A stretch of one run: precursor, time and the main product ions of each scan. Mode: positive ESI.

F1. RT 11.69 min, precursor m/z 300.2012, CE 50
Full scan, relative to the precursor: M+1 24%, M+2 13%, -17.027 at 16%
* 89.0598 = 92
* 127.7386 = 84
* 198.0799 = 100
* 273.8426 = 95

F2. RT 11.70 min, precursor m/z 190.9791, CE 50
* 60.8212 = 94
* 66.2610 = 92
* 69.2525 = 89
* 94.5921 = 93
* 99.2616 = 99
* 108.1111 = 94
* 134.8720 = 100
* 155.8531 = 98

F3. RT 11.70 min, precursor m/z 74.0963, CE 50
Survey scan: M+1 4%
* 46.0651 = 10
* 74.0964 = 100

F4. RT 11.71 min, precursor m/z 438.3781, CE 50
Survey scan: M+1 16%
* 51.5855 = 80
* 56.7104 = 78
* 65.9591 = 77
* 71.1694 = 80
* 97.8847 = 79
* 320.2219 = 100
* 365.4617 = 83

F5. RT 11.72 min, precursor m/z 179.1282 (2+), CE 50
* 58.0650 = 12
* 59.0728 = 7
* 60.0807 = 10
* 67.0542 = 23
* 70.0651 = 36
* 84.0807 = 100
* 85.0647 = 16
* 92.0782 = 18
* 95.0494 = 5
* 96.0807 = 10
* 97.0889 = 6
* 124.0758 = 10
* 141.1025 = 6
* 142.0865 = 5
* 147.6123 = 16
* 152.0705 = 30
* 169.0970 = 9
* 179.1287 = 42
* 183.1493 = 17
* 228.1706 = 38
* 229.1536 = 26
* 340.2220 = 14

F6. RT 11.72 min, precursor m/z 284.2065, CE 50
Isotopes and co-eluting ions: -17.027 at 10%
* 51.1777 = 96
* 66.2232 = 98
* 91.3777 = 92
* 96.4668 = 95
* 131.1301 = 96
* 214.6505 = 100

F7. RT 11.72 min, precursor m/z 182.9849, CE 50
* 42.8453 = 75
* 44.6036 = 80
* 49.6652 = 74
* 62.1228 = 84
* 113.9643 = 100
* 124.4634 = 79
* 130.8876 = 88

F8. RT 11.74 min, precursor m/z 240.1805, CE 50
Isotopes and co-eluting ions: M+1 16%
* 54.0477 = 27
* 58.0651 = 100
* 113.9366 = 35

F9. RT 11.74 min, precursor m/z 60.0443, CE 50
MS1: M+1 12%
* 42.0338 = 2
* 43.0178 = 37
* 60.0444 = 100

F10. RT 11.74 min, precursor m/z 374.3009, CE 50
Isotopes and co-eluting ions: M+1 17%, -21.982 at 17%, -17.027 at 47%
* 110.7025 = 81
* 137.3908 = 81
* 306.5596 = 100
* 308.8719 = 90

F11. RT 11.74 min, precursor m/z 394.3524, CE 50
* 159.8639 = 64
* 198.8818 = 79
* 323.2567 = 100
* 336.9177 = 69
* 381.7083 = 68

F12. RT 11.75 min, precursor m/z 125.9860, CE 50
* 49.0389 = 41
* 67.8821 = 31
* 68.0052 = 31
* 80.0493 = 47
* 108.0445 = 100
* 114.8713 = 33

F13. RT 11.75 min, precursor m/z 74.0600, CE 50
* 46.0651 = 100
* 74.0604 = 7

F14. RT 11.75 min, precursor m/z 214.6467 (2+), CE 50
* 59.1041 = 28
* 67.0544 = 41
* 70.0652 = 68
* 84.0809 = 100
* 90.0549 = 47
* 101.7941 = 33
* 141.7806 = 35
* 152.0713 = 32
* 198.3801 = 40
* 228.1722 = 49
* 294.2184 = 59

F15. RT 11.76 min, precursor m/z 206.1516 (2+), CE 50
* 58.0651 = 35
* 59.0729 = 2
* 60.0807 = 11
* 70.0651 = 18
* 84.0807 = 38
* 85.0647 = 2
* 98.0964 = 2
* 128.1068 = 3
* 130.0861 = 2
* 138.0912 = 5
* 143.1541 = 2
* 144.1385 = 2
* 183.1494 = 5
* 184.1567 = 7
* 206.1519 = 100
* 240.1708 = 2
* 241.1545 = 13

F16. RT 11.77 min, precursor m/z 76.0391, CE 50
* 57.7023 = 39
* 58.2653 = 45
* 59.0731 = 43
* 70.5351 = 40
* 71.1026 = 47
* 76.0392 = 100

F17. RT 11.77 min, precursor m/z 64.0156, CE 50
* 41.0067 = 92
* 46.8200 = 96
* 50.4531 = 94
* 57.8561 = 100

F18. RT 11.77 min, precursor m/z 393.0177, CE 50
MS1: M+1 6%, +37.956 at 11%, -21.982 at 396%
* 121.0981 = 44
* 122.0326 = 46
* 124.9369 = 44
* 142.9479 = 100
* 159.0273 = 54
* 181.0099 = 87
* 256.9787 = 60
* 322.2551 = 94

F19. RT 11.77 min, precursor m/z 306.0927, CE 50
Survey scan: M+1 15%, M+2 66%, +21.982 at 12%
* 87.3504 = 80
* 94.2936 = 80
* 109.2269 = 81
* 113.9869 = 99
* 131.0461 = 100
* 143.0270 = 92
* 163.5581 = 86
* 185.6584 = 84
* 302.3853 = 83

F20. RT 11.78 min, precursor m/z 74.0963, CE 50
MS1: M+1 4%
* 46.0651 = 10
* 74.0964 = 100

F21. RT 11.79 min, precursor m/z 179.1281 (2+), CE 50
* 58.0650 = 11
* 59.0729 = 7
* 60.0807 = 9
* 67.0541 = 24
* 70.0650 = 41
* 84.0806 = 100
* 85.0646 = 17
* 92.0781 = 15
* 95.0491 = 4
* 96.0807 = 8
* 97.0885 = 5
* 124.0755 = 9
* 141.1024 = 6
* 142.0863 = 9
* 147.6123 = 23
* 152.0704 = 29
* 169.0967 = 10
* 179.1282 = 46
* 183.1490 = 18
* 228.1703 = 39
* 229.1536 = 27
* 340.2221 = 14

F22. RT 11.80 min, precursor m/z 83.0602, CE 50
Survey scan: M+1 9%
* 42.0338 = 100
* 83.0604 = 26

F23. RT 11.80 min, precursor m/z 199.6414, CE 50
* 73.9234 = 32
* 74.0964 = 100
* 138.8938 = 28
* 149.0877 = 30

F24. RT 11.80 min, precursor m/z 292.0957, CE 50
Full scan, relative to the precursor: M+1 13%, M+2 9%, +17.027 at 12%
* 52.0002 = 50
* 93.0144 = 44
* 109.0760 = 100
* 118.9880 = 43
* 153.0674 = 79
* 168.1497 = 70
* 223.9420 = 45

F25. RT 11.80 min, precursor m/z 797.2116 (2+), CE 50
* 164.9510 = 80
* 173.0056 = 80
* 252.4959 = 82
* 255.4643 = 86
* 290.0107 = 85
* 483.7199 = 100

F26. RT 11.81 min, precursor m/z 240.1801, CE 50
* 53.9060 = 89
* 53.9489 = 79
* 56.0733 = 83
* 58.0652 = 92
* 59.9554 = 90
* 60.9094 = 78
* 83.9812 = 81
* 84.9714 = 82
* 85.8640 = 89
* 92.0122 = 90
* 103.0211 = 79
* 109.0705 = 88
* 141.0725 = 77
* 146.0985 = 81
* 173.0172 = 84
* 181.9600 = 100
* 182.0125 = 91
* 190.8595 = 88
* 190.8796 = 84
* 199.9400 = 86
* 217.0866 = 78
* 231.8309 = 81

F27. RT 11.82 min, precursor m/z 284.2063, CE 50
* 245.0013 = 100

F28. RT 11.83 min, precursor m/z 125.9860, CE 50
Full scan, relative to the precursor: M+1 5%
* 84.9598 = 34
* 85.9218 = 35
* 108.0450 = 100

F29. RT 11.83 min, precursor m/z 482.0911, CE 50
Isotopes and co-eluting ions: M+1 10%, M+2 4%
* 79.9953 = 81
* 91.8823 = 87
* 137.0459 = 100
* 140.0366 = 92
* 456.3847 = 90

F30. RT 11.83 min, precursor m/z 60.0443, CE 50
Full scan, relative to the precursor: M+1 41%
* 42.0337 = 3
* 43.0178 = 37
* 60.0443 = 100

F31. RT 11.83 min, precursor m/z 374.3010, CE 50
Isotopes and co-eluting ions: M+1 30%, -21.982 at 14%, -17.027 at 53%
* 50.8921 = 74
* 55.2786 = 82
* 66.1917 = 78
* 307.2989 = 100

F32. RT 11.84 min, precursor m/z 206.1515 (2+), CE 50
* 58.0651 = 26
* 59.0728 = 2
* 60.0807 = 8
* 67.0541 = 1
* 70.0651 = 14
* 84.0807 = 29
* 98.0964 = 2
* 128.1066 = 2
* 138.0910 = 3
* 143.1544 = 1
* 183.1492 = 2
* 184.1569 = 3
* 195.1492 = 1
* 206.1519 = 100
* 240.1715 = 1
* 241.1546 = 10

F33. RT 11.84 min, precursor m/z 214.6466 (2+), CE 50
* 57.5063 = 11
* 67.0544 = 36
* 70.0651 = 58
* 74.8250 = 10
* 84.0807 = 100
* 85.0650 = 17
* 90.0549 = 28
* 92.0781 = 20
* 124.0752 = 13
* 147.6132 = 13
* 152.0708 = 33
* 169.0974 = 13
* 179.1294 = 13
* 183.1496 = 15
* 191.6446 = 16
* 204.6579 = 11
* 206.1338 = 14
* 214.6466 = 27
* 228.1709 = 51
* 294.2168 = 52
* 322.2132 = 27
* 357.2502 = 34

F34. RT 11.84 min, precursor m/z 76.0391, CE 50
* 55.3003 = 71
* 59.6894 = 58
* 61.5033 = 72
* 71.0902 = 57
* 76.0392 = 100

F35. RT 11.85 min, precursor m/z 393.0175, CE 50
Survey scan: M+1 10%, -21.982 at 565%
* 124.9380 = 46
* 142.9484 = 100
* 181.0107 = 51
* 256.9797 = 55
* 322.2527 = 99

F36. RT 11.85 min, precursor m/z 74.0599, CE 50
* 46.0651 = 100
* 74.0601 = 7

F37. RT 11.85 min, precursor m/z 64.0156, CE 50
* 40.1401 = 77
* 40.3361 = 80
* 40.3714 = 82
* 40.4143 = 81
* 40.6523 = 80
* 42.0634 = 68
* 42.3428 = 80
* 43.6273 = 77
* 44.9814 = 68
* 46.2450 = 80
* 47.2992 = 100
* 48.5449 = 80
* 48.8146 = 78
* 49.9223 = 89
* 51.5133 = 86
* 51.5308 = 81
* 51.9159 = 83
* 52.0381 = 70
* 58.0512 = 72
* 58.6482 = 80
* 58.9062 = 64
* 60.3636 = 84

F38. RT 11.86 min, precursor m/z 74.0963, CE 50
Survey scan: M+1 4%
* 46.0651 = 10
* 74.0964 = 100

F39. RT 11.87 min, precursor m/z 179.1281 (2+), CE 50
* 58.0650 = 8
* 59.0729 = 7
* 60.0808 = 10
* 67.0542 = 24
* 70.0651 = 42
* 84.0807 = 100
* 85.0647 = 20
* 92.0782 = 22
* 95.0490 = 5
* 96.0808 = 8
* 97.0884 = 5
* 124.0755 = 9
* 141.1023 = 5
* 142.0862 = 7
* 147.6125 = 25
* 152.0706 = 27
* 169.0968 = 10
* 179.1286 = 47
* 183.1494 = 17
* 228.1707 = 37
* 229.1540 = 28
* 340.2229 = 14

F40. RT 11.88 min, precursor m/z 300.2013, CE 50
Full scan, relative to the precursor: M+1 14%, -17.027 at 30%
* 56.3829 = 100
* 87.9149 = 88
* 90.9558 = 99
* 190.0213 = 97

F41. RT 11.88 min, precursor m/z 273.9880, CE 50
* 53.7507 = 100
* 221.2272 = 100

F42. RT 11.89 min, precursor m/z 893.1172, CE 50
* 94.8257 = 99
* 101.2347 = 96
* 110.0721 = 100
* 304.5439 = 97
* 562.0776 = 99

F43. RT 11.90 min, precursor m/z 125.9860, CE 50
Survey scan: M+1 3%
* 46.9648 = 30
* 47.0710 = 24
* 84.9602 = 45
* 108.0448 = 100

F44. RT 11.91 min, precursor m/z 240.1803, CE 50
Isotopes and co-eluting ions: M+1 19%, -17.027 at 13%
* 58.0655 = 86
* 66.9131 = 99
* 77.8488 = 100
* 87.7900 = 99

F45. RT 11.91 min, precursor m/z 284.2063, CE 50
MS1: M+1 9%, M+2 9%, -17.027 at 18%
* 50.4294 = 94
* 50.4527 = 96
* 56.4082 = 96
* 129.2000 = 95
* 133.4468 = 100
* 167.8174 = 99
* 245.1577 = 97

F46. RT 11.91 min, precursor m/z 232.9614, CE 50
* 50.0718 = 46
* 63.0744 = 40
* 83.6390 = 39
* 97.0288 = 100
* 113.3583 = 51

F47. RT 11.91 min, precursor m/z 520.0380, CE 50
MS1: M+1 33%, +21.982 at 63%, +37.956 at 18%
* 87.1240 = 35
* 103.9054 = 32
* 226.2195 = 32
* 272.9698 = 100

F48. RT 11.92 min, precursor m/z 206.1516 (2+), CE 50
* 58.0651 = 24
* 59.0729 = 2
* 60.0808 = 8
* 70.0651 = 14
* 81.0334 = 1
* 84.0807 = 25
* 85.0647 = 1
* 98.0963 = 2
* 128.1069 = 2
* 130.0862 = 1
* 138.0912 = 3
* 143.1543 = 2
* 144.1381 = 1
* 183.1487 = 2
* 184.1571 = 5
* 197.1460 = 2
* 206.1519 = 100
* 240.1697 = 2
* 241.1543 = 10
* 242.1599 = 1

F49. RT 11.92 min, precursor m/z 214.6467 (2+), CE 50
* 67.0542 = 31
* 70.0652 = 51
* 84.0807 = 100
* 90.0549 = 47
* 90.2147 = 22
* 92.0782 = 34
* 147.6126 = 25
* 152.0708 = 41
* 169.0972 = 23
* 228.1706 = 46
* 257.7655 = 22
* 294.2175 = 73
* 317.3885 = 18

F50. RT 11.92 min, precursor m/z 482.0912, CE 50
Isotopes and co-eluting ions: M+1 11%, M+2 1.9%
* 88.9039 = 41
* 116.1539 = 34
* 137.0458 = 100
* 137.9195 = 37
* 182.8926 = 42

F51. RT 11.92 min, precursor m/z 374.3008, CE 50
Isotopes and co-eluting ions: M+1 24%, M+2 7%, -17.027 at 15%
* 60.0055 = 99
* 82.1014 = 100
* 97.9697 = 98
* 151.1828 = 99

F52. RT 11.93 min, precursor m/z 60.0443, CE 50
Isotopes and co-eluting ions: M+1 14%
* 42.0337 = 2
* 43.0178 = 37
* 60.0444 = 100

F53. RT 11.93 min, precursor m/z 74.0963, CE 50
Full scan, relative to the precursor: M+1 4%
* 46.0651 = 11
* 74.0964 = 100

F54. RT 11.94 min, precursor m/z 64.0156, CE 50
* 48.2030 = 100
* 53.9096 = 87
* 56.1604 = 88

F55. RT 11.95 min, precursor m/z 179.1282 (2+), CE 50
* 56.0494 = 4
* 58.0652 = 7
* 59.0730 = 9
* 60.0809 = 11
* 67.0543 = 26
* 70.0651 = 39
* 84.0807 = 100
* 85.0648 = 15
* 92.0785 = 20
* 96.0809 = 9
* 97.0892 = 6
* 124.0759 = 11
* 142.0865 = 7
* 147.6120 = 21
* 152.0708 = 29
* 169.0980 = 8
* 179.1288 = 43
* 183.1495 = 12
* 228.1710 = 43
* 229.1535 = 30
* 229.1785 = 4
* 340.2230 = 14

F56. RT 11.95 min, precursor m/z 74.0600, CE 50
* 46.0651 = 100
* 74.0600 = 6

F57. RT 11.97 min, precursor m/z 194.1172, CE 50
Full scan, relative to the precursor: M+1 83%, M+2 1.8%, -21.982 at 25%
* 58.0649 = 38
* 73.9530 = 8
* 107.0496 = 21
* 135.0438 = 100
* 194.1169 = 48

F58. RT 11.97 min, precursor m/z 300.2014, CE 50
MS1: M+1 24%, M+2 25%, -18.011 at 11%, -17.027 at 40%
* 50.3704 = 95
* 245.4440 = 85
* 258.5346 = 100

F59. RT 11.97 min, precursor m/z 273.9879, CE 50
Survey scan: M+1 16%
* 93.9971 = 100
* 135.3666 = 90

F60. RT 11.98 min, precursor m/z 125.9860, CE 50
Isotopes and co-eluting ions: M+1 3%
* 44.5961 = 22
* 65.1767 = 25
* 86.8143 = 21
* 108.0445 = 100

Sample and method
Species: Homo sapiens (uninfected)
Acquired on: Thermo Orbitrap Exploris 240
Run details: time: 12 h; health: uninfected; material: red blood cells; treatment: vehicle (DMSO); chromatography: HILIC; Atlantis Premier BEH Z-HILIC (100 x 2.1mm, 1.7um)
Project: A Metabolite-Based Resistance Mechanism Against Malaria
